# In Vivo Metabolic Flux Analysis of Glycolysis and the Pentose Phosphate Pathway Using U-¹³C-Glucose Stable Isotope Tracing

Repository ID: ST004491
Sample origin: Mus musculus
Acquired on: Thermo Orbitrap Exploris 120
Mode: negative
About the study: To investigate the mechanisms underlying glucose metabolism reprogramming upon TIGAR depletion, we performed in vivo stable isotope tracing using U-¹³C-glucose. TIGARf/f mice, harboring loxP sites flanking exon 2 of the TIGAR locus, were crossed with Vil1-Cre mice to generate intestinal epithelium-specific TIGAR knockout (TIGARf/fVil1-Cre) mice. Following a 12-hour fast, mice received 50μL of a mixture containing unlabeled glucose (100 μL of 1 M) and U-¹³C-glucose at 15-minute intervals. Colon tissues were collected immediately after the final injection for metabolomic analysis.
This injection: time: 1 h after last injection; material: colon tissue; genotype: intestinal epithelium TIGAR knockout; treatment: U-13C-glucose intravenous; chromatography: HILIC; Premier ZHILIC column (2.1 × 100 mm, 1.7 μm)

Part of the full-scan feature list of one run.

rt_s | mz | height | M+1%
428 | 115.0037 | 5.0e5 | -
428 | 117.9287 | 3.8e5 | -
429 | 166.9837 | 2.5e5 | -
429 | 176.8953 | 3.0e5 | -
429 | 89.0244 | 4.5e5 | -
430 | 112.0517 | 5.8e5 | -
430 | 134.0472 | 2.5e5 | -
430 | 133.0143 | 1.4e6 | -
430 | 78.9590 | 6.2e5 | -
430 | 115.0037 | 5.3e5 | -
430 | 581.9094 | 2.6e5 | -
431 | 176.8953 | 3.1e5 | -
431 | 87.0087 | 2.3e5 | -
431 | 111.0088 | 1.4e6 | -
431 | 559.9404 | 4.2e5 | -
431 | 192.9114 | 4.0e5 | -
431 | 195.9058 | 1.1e6 | -
431 | 112.0517 | 6.5e5 | -
431 | 442.0171 | 6.4e5 | 15
431 | 117.9287 | 3.9e5 | -
431 | 176.8953 | 3.3e5 | -
431 | 581.9214 | 2.2e5 | -
432 | 663.9120 | 2.4e5 | 26
432 | 129.0194 | 2.2e5 | -
432 | 543.9531 | 8.7e5 | 29
432 | 192.0231 | 6.4e5 | -
432 | 193.0264 | 3.4e5 | -
432 | 532.9682 | 3.4e5 | 53
432 | 134.0176 | 2.8e5 | -
432 | 173.0091 | 2.7e5 | -
433 | 78.9590 | 6.8e5 | -
433 | 112.0122 | 3.1e5 | -
433 | 201.0255 | 1.3e6 | -
433 | 603.9741 | 7.9e5 | 28
433 | 565.9347 | 4.8e5 | -
433 | 463.9865 | 5.3e5 | 23
433 | 265.1479 | 3.1e5 | -
433 | 115.0037 | 5.6e5 | -
434 | 271.4728 | 5.6e5 | 7
434 | 565.9475 | 2.5e5 | 14
